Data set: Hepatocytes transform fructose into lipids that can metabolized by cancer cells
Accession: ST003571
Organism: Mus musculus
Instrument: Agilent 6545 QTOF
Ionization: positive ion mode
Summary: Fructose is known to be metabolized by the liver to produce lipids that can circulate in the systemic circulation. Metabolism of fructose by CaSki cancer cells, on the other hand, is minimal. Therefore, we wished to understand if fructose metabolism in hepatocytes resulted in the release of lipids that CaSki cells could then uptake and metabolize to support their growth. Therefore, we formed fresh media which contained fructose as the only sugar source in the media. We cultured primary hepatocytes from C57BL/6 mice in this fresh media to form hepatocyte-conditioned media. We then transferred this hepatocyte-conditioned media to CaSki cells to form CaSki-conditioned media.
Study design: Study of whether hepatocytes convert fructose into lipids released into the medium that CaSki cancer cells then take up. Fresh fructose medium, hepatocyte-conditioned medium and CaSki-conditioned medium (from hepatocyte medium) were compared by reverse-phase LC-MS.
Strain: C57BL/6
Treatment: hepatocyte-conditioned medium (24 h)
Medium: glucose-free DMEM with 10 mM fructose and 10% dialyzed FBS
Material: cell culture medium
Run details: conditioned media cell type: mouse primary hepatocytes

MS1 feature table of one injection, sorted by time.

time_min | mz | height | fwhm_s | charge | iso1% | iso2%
9.40 | 175.1 | 4.7e2 | 6 | - | - | -
9.41 | 214.9 | 3.1e2 | 5 | - | - | -
9.41 | 1122.7 | 2.4e2 | 7 | - | - | -
9.42 | 244.2 | 5.2e2 | 6 | - | - | -
9.42 | 226.2 | 4.6e2 | 8 | - | - | -
9.43 | 163.1 | 4.1e2 | 3 | - | - | -
9.44 | 227.2 | 2.9e2 | 6 | - | - | -
9.45 | 748.8 | 5.6e2 | 5 | - | - | -
9.45 | 990.7 | 5.1e2 | 298 | - | - | -
9.45 | 510.4 | 4.8e2 | 5 | - | - | -
9.46 | 181.2 | 3.8e2 | 4 | - | - | -
9.46 | 528.4 | 3.2e2 | 8 | - | - | -
9.46 | 211.2 | 4.9e2 | 6 | - | - | -
9.46 | 540.3 | 4.2e2 | 6 | - | - | -
9.47 | 726.8 | 3.0e2 | 7 | - | - | -
9.48 | 716.4 | 3.7e2 | 12 | - | - | -
9.48 | 334.3 | 3.6e2 | 4 | - | - | -
9.50 | 660.5 | 2.8e2 | 5 | - | - | -
9.53 | 632.8 | 4.3e2 | 8 | - | - | -
9.54 | 748.8 | 5.5e2 | 5 | - | - | -
9.54 | 724.4 | 4.8e2 | 4 | - | - | -
9.56 | 836.7 | 4.7e2 | 26 | - | - | -
9.56 | 682.8 | 3.1e2 | 3 | - | - | -
9.58 | 456.8 | 3.7e2 | 21 | - | - | -
9.58 | 832.6 | 3.4e2 | 3 | - | - | -
9.58 | 257.3 | 2.9e2 | 5 | - | - | -
9.62 | 466.4 | 4.2e2 | 3 | - | - | -
9.62 | 672.4 | 2.7e2 | 5 | - | - | -
9.65 | 572.4 | 4.0e2 | 14 | - | - | -
9.65 | 726.8 | 3.8e2 | 5 | - | - | -
9.66 | 1012.7 | 3.5e2 | 26 | - | - | -
9.67 | 440.4 | 3.4e2 | 2 | - | - | -
9.69 | 334.3 | 3.1e2 | 3 | - | - | -
9.70 | 848.5 | 4.3e2 | 115 | - | - | -
9.70 | 588.8 | 2.5e2 | 6 | - | - | -
9.70 | 792.8 | 5.8e2 | 3 | - | - | -
9.70 | 448.4 | 3.2e2 | 2 | - | - | -
9.71 | 540.3 | 5.2e2 | 4 | - | - | -
9.72 | 1122.7 | 3.1e2 | 4 | - | - | -
9.74 | 748.8 | 5.8e2 | 10 | - | - | -
